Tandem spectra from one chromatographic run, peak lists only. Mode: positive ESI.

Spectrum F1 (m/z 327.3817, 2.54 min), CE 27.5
M/Z	intensity
327.3820	1000
251.0471	19
233.0367	31
229.1016	10
174.9927	85
164.9208	12
159.0420	128
153.0703	15
116.9950	13
98.9847	466
97.0089	16
97.0058	14
89.0603	9
65.9974	86

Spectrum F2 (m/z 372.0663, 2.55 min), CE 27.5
M/Z	intensity
368.3130	254
361.0128	246
327.0783	1000
269.2673	243
174.9926	702
164.9206	286
117.0689	221
115.0106	248
98.9847	619
97.0080	723
90.9773	358
87.9240	206
79.9110	220
74.8808	213
69.0242	245

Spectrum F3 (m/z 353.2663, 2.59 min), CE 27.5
M/Z	intensity
353.2668	1000
289.2058	25
262.7664	26
216.9230	73
208.2557	27
204.8230	25
164.9206	70
158.9642	298
114.1087	23
97.8871	26
97.0090	53
97.0058	74
90.9773	613
80.9485	790

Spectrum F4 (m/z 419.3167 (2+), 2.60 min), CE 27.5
M/Z	intensity
610.8868	123
586.9499	104
515.4966	115
471.7921	131
401.1761	382
280.9824	122
247.5703	119
224.8765	115
222.8792	242
177.1128	195
164.9206	457
133.0862	603
97.0062	331
91.3120	109
89.0603	491
80.9486	153
71.0862	164
66.0045	1000

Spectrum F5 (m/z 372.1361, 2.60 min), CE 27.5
M/Z	intensity
327.0786	878
316.3615	342
316.3441	268
314.1707	261
251.0007	288
221.9322	241
193.9738	260
174.9928	764
145.9200	321
98.9848	986
97.0094	520
97.0060	1000
90.9773	591
90.9351	247
67.0591	227
62.9908	293

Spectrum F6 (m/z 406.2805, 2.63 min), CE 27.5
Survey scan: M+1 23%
M/Z	intensity
348.7787	127
321.3643	141
314.1698	118
228.8686	211
222.8797	484
191.9965	115
190.1679	118
188.1073	113
185.0813	347
172.9479	113
164.9209	712
124.0702	122
97.0102	169
97.0067	1000
90.9771	184
82.9456	179
80.9486	151
74.9802	121

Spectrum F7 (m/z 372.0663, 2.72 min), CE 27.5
M/Z	intensity
359.1022	272
327.0782	376
278.1741	260
230.7821	240
228.1317	297
174.9926	726
159.0429	263
107.9672	261
98.9848	1000
97.0089	396
97.0062	415
82.9455	246

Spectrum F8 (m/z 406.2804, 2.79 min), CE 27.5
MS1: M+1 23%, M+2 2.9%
M/Z	intensity
377.6783	205
259.1547	289
222.8793	474
185.0809	971
166.9168	214
164.9208	1000
108.0307	188
107.9348	204
97.0087	713
82.0777	179
76.9717	188

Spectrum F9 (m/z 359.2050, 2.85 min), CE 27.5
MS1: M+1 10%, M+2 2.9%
M/Z	intensity
341.2114	36
297.8801	30
278.7589	35
264.7322	31
256.2726	32
232.9082	136
222.9304	44
222.8793	547
205.1258	36
204.0436	42
164.9208	1000
149.0233	40
145.1186	36
102.9152	32
97.0067	79
96.9225	62
91.0548	68
80.9487	43

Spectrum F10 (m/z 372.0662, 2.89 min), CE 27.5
M/Z	intensity
327.0781	1000
197.8055	273
174.9925	691
168.0844	260
164.9205	302
144.8808	288
98.9846	638
97.0075	780
90.9771	391

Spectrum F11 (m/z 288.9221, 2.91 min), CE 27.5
M/Z	intensity
220.9350	181
97.0080	50
90.9772	1000
89.0603	31
85.1018	25
71.0863	22
57.0707	51

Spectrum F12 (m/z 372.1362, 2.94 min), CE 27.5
M/Z	intensity
327.0781	198
304.0344	86
277.9789	89
251.0002	168
221.2047	81
188.9465	77
174.9925	231
164.9205	92
163.0364	78
103.0586	89
98.9847	352
97.0063	263
90.9772	251
82.9456	114
75.0723	85
73.0294	91
65.8992	151
65.8972	1000

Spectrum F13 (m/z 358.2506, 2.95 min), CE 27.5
M/Z	intensity
341.0942	96
302.9289	93
275.1414	200
244.0436	84
232.9077	179
222.8794	642
215.0835	387
209.0818	92
164.9207	991
159.0211	128
150.1173	84
149.0235	491
135.8846	83
97.0085	242
91.0549	1000
90.9773	192
65.9701	946
65.9682	154

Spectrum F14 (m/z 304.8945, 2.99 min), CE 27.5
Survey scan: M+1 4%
M/Z	intensity
271.7456	22
268.9182	25
236.9077	26
192.0268	24
185.0427	24
168.7945	21
164.9205	41
97.0086	47
97.0056	48
90.9773	1000
77.0603	22
57.0708	24
56.0442	22

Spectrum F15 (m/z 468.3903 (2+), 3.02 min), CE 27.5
M/Z	intensity
757.8569	68
451.3632	95
283.1756	566
239.1493	68
216.9229	174
206.8943	56
195.1232	69
177.1124	353
149.1176	143
133.0862	1000
128.9538	162
107.0709	62
89.0603	998
85.1019	137
80.9486	75
71.0863	145
66.1723	353
66.1708	60

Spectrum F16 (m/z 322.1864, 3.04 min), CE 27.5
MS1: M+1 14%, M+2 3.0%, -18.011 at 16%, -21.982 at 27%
M/Z	intensity
296.9045	259
253.8537	293
217.0856	261
190.1077	340
187.0968	1000
181.9883	324
157.0498	439
151.0968	443
148.8196	286
129.0551	283
128.9542	406
101.0969	323
97.0082	528
97.0056	283
90.0753	281
89.0604	336
81.9700	285

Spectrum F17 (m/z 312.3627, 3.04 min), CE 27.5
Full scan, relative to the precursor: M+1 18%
M/Z	intensity
312.3629	1000
245.1984	15
211.1096	17
194.1759	13
164.9210	18
159.0417	31
159.0210	19
158.9640	15
155.0468	23
149.0238	23
107.9673	25
98.9848	101
97.0082	56
91.0548	137
90.9773	79
57.0708	16
52.0412	14

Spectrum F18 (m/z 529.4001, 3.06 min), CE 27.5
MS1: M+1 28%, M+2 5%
M/Z	intensity
184.0737	1000
86.0971	38

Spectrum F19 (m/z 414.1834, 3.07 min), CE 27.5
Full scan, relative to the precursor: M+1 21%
M/Z	intensity
405.1456	183
369.1242	236
336.8055	185
327.0787	1000
261.8069	202
164.9207	304
108.9964	156
108.0306	160
97.0076	606
91.8818	172
90.9774	382
82.9454	234
80.9485	362
71.0864	365
58.0393	190
55.0278	162

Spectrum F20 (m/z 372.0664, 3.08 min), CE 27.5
M/Z	intensity
327.0786	430
283.2629	577
174.9922	353
172.8479	170
116.0454	194
98.9846	622
97.0075	1000
90.9772	222
82.9457	322
82.0277	152
66.9074	156
62.0608	225

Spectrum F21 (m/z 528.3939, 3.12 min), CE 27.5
M/Z	intensity
184.0737	1000
97.0074	39
86.0971	36
66.0332	38
66.0311	75

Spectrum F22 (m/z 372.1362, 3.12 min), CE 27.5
M/Z	intensity
358.4381	238
327.0795	710
283.2637	564
251.0010	446
205.9532	221
201.8767	273
174.9924	1000
171.1595	230
164.9211	253
158.1675	220
98.9847	961
97.0091	442
97.0058	741
91.0580	245
91.0330	212
90.9772	526
76.0360	228
56.9754	209

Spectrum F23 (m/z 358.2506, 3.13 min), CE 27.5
M/Z	intensity
354.8421	94
341.2115	141
275.1409	167
266.0175	81
232.9088	129
222.8793	421
215.0833	410
188.8182	83
184.8042	88
182.8531	79
164.9207	928
159.0210	99
149.0237	544
97.0060	298
91.0549	1000
89.9728	78
54.9840	75
50.0522	76

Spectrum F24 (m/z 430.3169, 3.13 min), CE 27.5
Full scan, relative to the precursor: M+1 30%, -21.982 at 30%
M/Z	intensity
430.3228	58
401.9481	29
311.2954	125
294.8792	113
266.2826	25
252.8605	25
226.9517	547
164.9208	103
164.1786	24
158.9643	1000
155.9377	27
99.0812	24
97.0087	50
97.0057	47
90.9772	918
80.9486	118
79.9779	25
78.0886	23

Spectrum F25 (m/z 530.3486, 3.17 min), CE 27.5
M/Z	intensity
185.0771	227
184.0737	1000
171.1017	26
149.0964	21
133.1015	85
86.0971	36

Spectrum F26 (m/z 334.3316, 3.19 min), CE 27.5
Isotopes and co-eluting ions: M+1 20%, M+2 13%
M/Z	intensity
212.7606	323
175.8704	317
171.0092	332
164.9212	395
116.0584	356
97.0064	950
90.9772	452
89.0603	971
87.0449	478
85.1020	406
82.9456	711
80.9485	1000
71.0862	984
60.9251	403
58.0740	328
57.0707	945
56.9707	298

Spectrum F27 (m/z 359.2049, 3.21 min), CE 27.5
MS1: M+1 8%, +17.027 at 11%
M/Z	intensity
342.2142	41
241.9486	32
232.9082	154
231.8094	30
222.8795	585
222.7949	28
216.0875	33
201.1384	30
194.9426	32
164.9208	1000
149.0236	40
143.8763	36
117.9284	34
97.0077	191
96.9222	66
91.0548	59
80.9486	56

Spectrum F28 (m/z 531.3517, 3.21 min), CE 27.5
M/Z	intensity
484.7134	24
432.1823	25
287.0599	24
276.2373	23
275.7785	24
190.1157	26
186.0780	247
185.0771	292
184.0737	1000
172.1055	38
171.1020	50
149.0963	42
134.1048	68
133.1014	177
111.0809	30
97.0084	125
97.0049	44
86.0971	68

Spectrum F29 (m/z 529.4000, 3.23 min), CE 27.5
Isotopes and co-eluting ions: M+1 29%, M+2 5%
M/Z	intensity
184.0737	1000
104.1075	48
86.0971	37

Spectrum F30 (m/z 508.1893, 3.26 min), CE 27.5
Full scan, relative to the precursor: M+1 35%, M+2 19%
M/Z	intensity
299.9164	377
299.0617	1000
291.1837	485
289.8839	425
281.0680	415
223.0631	649
158.9643	537
141.0045	444
97.0062	806
90.9772	469
66.9558	364
66.0562	377
56.9929	392

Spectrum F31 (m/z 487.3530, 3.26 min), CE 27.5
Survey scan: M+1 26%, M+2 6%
M/Z	intensity
350.0580	22
346.3338	1000
341.6602	27
272.3114	21
272.2975	33
164.9206	37
159.0920	23
126.9796	23
121.1015	32
106.0439	26
97.0087	37
97.0059	39
95.0861	27
90.9773	26
83.9249	22
81.0705	42

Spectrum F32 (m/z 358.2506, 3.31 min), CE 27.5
M/Z	intensity
341.2127	148
275.1407	141
256.9767	103
249.2428	91
232.9087	159
222.8797	516
215.0836	539
201.0981	116
168.1094	91
164.9209	911
149.0235	608
97.0089	250
97.0054	218
91.0549	1000
90.9774	129
80.9486	132
71.0294	84
62.9086	93

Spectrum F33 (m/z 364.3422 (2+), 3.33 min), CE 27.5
M/Z	intensity
668.0066	122
306.8524	933
252.0504	176
251.0475	112
217.8764	96
164.9207	182
158.9644	229
151.0967	1000
133.0862	260
117.0548	139
97.0071	276
90.9772	597
89.0604	588
73.0291	178
71.0862	180
65.9061	614
65.9042	405
57.0707	319

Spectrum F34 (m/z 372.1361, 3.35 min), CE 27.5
M/Z	intensity
352.7721	337
327.0782	927
241.1393	277
231.1902	273
214.2666	266
190.1896	291
175.9552	283
174.9925	801
168.9768	267
150.8463	297
110.1050	286
107.9672	495
98.9846	892
97.0066	1000
90.9771	839
82.9455	470
65.0865	272
60.0816	304

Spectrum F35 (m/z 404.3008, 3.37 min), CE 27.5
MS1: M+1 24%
M/Z	intensity
393.3024	183
383.6912	207
383.1895	185
302.0828	166
289.8725	192
284.8705	175
239.0892	155
195.2194	169
188.9764	166
165.1244	159
164.9210	1000
149.9038	171
146.0512	167
107.8456	211
97.0071	514
90.9771	270
82.9455	248
80.9484	512

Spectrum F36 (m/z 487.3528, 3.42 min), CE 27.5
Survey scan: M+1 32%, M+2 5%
M/Z	intensity
346.3338	1000
315.3392	84
272.2967	41
216.0633	21
155.0107	36
142.0266	22
135.1172	26
97.0071	41
66.0824	46
66.0804	66
62.0609	144

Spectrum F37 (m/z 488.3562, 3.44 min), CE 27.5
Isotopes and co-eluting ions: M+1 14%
M/Z	intensity
347.3370	1000
346.3335	171
316.3422	82
294.8783	38
226.9524	144
224.8751	27
216.9231	207
164.9208	42
158.9644	184
155.0104	56
108.8730	24
97.0072	87
90.9772	186
82.9591	23
80.9486	119
68.0811	28
62.0608	142
57.9657	26

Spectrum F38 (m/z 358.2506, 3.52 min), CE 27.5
M/Z	intensity
349.8592	85
310.3653	93
275.1408	177
271.1464	122
232.9088	115
222.8795	577
215.0832	542
209.0812	82
188.0204	81
172.0669	87
164.9207	819
159.0208	100
149.0236	390
97.0092	111
97.0064	255
91.0548	894
90.9772	131
66.0330	1000

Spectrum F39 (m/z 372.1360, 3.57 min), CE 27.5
M/Z	intensity
327.0780	203
303.9066	98
286.0121	89
261.9175	80
251.0000	124
193.8397	109
193.1955	89
174.9927	303
111.9585	79
98.9847	289
97.0090	182
97.0057	158
91.0578	124
90.9939	81
90.9773	328
82.9916	92
82.0452	79
65.9996	1000

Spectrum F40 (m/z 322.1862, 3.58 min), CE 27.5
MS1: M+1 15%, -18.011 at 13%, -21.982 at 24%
M/Z	intensity
307.2395	464
252.2466	526
225.9406	403
187.0969	640
126.0891	418
125.9792	467
97.0092	868
97.0062	1000
89.0602	772
85.1017	771

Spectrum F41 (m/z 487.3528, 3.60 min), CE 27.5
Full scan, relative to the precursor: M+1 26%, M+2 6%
M/Z	intensity
487.3588	34
469.3459	25
460.2358	27
410.4429	25
384.2831	28
346.3336	1000
315.3390	81
272.2963	25
216.0644	29
164.9208	64
155.0108	57
97.0069	76
80.9484	29
62.0609	215

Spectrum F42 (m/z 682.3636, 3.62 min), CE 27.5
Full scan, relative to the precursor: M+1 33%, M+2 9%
M/Z	intensity
637.3062	362
581.2439	1000
525.1812	341
496.2283	42
393.0854	45
337.0232	49
299.7789	45
270.3134	43
249.2359	49
226.9517	168
216.9230	235
204.7592	40
147.1169	43
104.8926	42
97.0090	100
88.0050	39
80.9485	54
59.0131	45

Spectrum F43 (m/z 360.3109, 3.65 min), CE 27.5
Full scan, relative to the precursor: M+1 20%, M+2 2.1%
M/Z	intensity
342.2149	1000
327.1920	26
300.8788	22
297.1815	21
294.8928	23
268.3001	25
258.1569	29
255.9662	24
224.8763	111
220.1337	21
209.1348	21
164.9208	189
112.1007	21
107.9674	28
97.0073	91
90.9774	22
80.9486	45
65.9382	284

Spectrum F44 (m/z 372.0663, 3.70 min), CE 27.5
M/Z	intensity
327.0781	539
319.7614	191
251.0006	310
174.9926	575
137.9124	189
107.9672	222
98.9848	496
97.0059	385
96.8573	184
90.9773	347
66.0544	1000
66.0524	992

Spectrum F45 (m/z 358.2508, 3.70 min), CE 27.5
M/Z	intensity
358.2461	165
275.1414	169
271.1457	84
232.9072	100
222.8796	393
215.0839	400
209.0815	116
191.0707	84
164.9208	1000
159.0083	72
149.0236	308
121.9432	87
97.0085	299
91.0549	980

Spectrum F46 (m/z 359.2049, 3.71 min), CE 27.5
M/Z	intensity
341.2115	1000
257.1541	51
232.9083	38
222.8795	182
164.9208	255
97.0084	27
65.9866	114

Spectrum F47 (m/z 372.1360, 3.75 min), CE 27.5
M/Z	intensity
327.0786	418
284.2861	124
279.8486	107
264.1476	113
226.9053	104
174.9926	369
164.9210	121
107.9672	124
98.9845	543
98.9818	106
97.0088	284
97.0057	232
90.9772	359
80.9485	115
76.1117	106
66.0331	195
66.0311	1000
52.9751	98

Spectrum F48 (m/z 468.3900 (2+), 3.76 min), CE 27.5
M/Z	intensity
886.9937	75
524.2340	66
365.7847	68
283.1757	877
264.9294	98
216.9232	204
177.1126	360
149.1175	126
133.0864	1000
128.9538	310
111.2016	65
97.0062	191
90.9774	94
89.0604	798
80.9485	258
66.1656	613
66.1641	83
65.3164	69

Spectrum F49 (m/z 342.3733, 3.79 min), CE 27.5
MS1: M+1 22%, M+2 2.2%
M/Z	intensity
342.3735	1000
224.8765	7
216.9239	9
164.9210	27
159.1034	6
129.1501	7
97.0091	12
97.0062	15
90.9773	26
90.9086	8
90.0920	7
80.9486	78
50.9988	7

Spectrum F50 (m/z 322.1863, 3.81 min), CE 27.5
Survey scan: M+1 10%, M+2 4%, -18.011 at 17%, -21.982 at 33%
M/Z	intensity
217.1874	315
193.1927	352
187.0967	1000
158.0685	333
157.0504	338
152.1111	330
134.8318	266
97.0069	994
89.0604	436
88.9400	275
57.0707	252

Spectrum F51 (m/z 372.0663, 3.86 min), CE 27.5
M/Z	intensity
327.0779	221
284.9415	104
268.8582	119
251.0009	172
246.0134	134
174.9925	248
159.0416	156
140.0259	113
123.9153	109
107.9673	128
99.9248	138
98.9848	463
97.0077	480
91.0578	148
90.9773	186
82.9456	129
65.9005	528
65.8985	1000

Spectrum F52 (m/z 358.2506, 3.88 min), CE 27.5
M/Z	intensity
331.2018	124
289.9305	87
275.1413	129
271.1466	108
232.9080	125
222.8795	526
215.0834	510
209.0817	125
193.1917	77
164.9208	958
149.0236	532
97.0083	179
91.0548	1000
90.0158	76

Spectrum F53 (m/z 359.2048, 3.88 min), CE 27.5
M/Z	intensity
341.2116	1000
341.1777	32
235.1848	32
232.9084	156
222.8795	562
202.7904	28
201.0912	30
177.2261	31
164.9208	845
159.8561	26
136.0824	28
97.0075	95
96.9223	44
92.0586	28
91.0548	50
80.9485	42
71.8867	29
63.0795	29

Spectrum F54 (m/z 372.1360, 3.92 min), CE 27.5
M/Z	intensity
329.8468	335
327.0784	625
316.7074	243
251.0004	228
174.9926	661
108.1388	209
98.9848	1000
97.0066	424
91.0578	251
90.9772	869
87.9076	261
63.0712	189
50.0507	210
50.0426	206

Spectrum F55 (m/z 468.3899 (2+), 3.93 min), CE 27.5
M/Z	intensity
909.4224	65
283.1756	583
264.9281	143
239.1494	103
216.9234	242
206.8947	79
195.1232	62
177.1124	275
149.1176	79
133.0863	1000
128.9538	396
97.0079	151
90.9774	105
89.0604	870
80.9486	230
71.0864	75
66.4119	468
66.4096	122

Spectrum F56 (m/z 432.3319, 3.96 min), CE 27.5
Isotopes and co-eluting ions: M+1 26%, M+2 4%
M/Z	intensity
333.2992	118
306.8520	442
270.9085	108
256.8811	113
249.0620	123
248.1067	108
220.7470	126
176.0047	129
164.9208	145
109.0938	104
97.0075	541
90.9773	270
76.9318	119
65.8989	274
65.8976	1000
65.8954	435
53.0185	104
52.0349	114

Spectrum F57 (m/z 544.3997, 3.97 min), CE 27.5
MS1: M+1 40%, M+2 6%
M/Z	intensity
481.3323	686
463.3220	89
453.3375	119
425.2693	1000
407.2588	57
397.2743	237
379.2635	151
369.2063	574
365.2479	44
351.1949	38
341.2118	240
323.2003	78
313.1435	174
285.1487	95
267.1381	45
257.0812	61
97.0079	56
57.0707	437

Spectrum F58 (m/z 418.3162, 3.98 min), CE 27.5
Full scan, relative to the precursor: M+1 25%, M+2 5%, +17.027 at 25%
M/Z	intensity
384.2279	212
341.1645	221
333.2829	213
320.0685	218
318.9933	205
282.8352	295
272.9716	270
243.1996	209
232.9085	224
230.2556	204
224.8759	425
222.8797	690
164.9208	1000
147.9701	205
141.0865	200
97.0093	444
97.0059	764
90.9773	293

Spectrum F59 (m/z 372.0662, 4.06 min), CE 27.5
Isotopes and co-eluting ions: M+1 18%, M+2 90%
M/Z	intensity
327.0782	625
251.0007	400
194.9058	231
174.9925	586
98.9847	672
97.0079	1000
97.0051	278
91.0580	307
90.9773	602
82.9456	291
74.9651	184
54.9710	185

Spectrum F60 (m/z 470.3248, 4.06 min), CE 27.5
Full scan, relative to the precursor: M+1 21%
M/Z	intensity
407.2563	381
299.2585	1000
276.1850	45
165.0313	143
164.9206	46
127.0159	128
119.0524	39
103.9167	37
102.1284	49
97.0071	160
90.9771	54
80.9486	43
71.0862	47
65.8851	542
57.0707	68

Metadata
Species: Homo sapiens
Mass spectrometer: Thermo Q Exactive Orbitrap
Study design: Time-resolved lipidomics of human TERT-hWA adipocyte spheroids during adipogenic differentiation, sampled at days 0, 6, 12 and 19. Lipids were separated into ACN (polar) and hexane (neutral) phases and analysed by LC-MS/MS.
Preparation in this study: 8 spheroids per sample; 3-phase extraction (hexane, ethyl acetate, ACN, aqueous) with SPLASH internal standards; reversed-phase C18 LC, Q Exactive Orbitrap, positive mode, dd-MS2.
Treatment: adipogenic differentiation cocktail
Time: day 6
Method: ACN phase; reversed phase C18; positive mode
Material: Adipocyte spheroids
Extract: ACN phase
Strain: TERT-hWA
Project: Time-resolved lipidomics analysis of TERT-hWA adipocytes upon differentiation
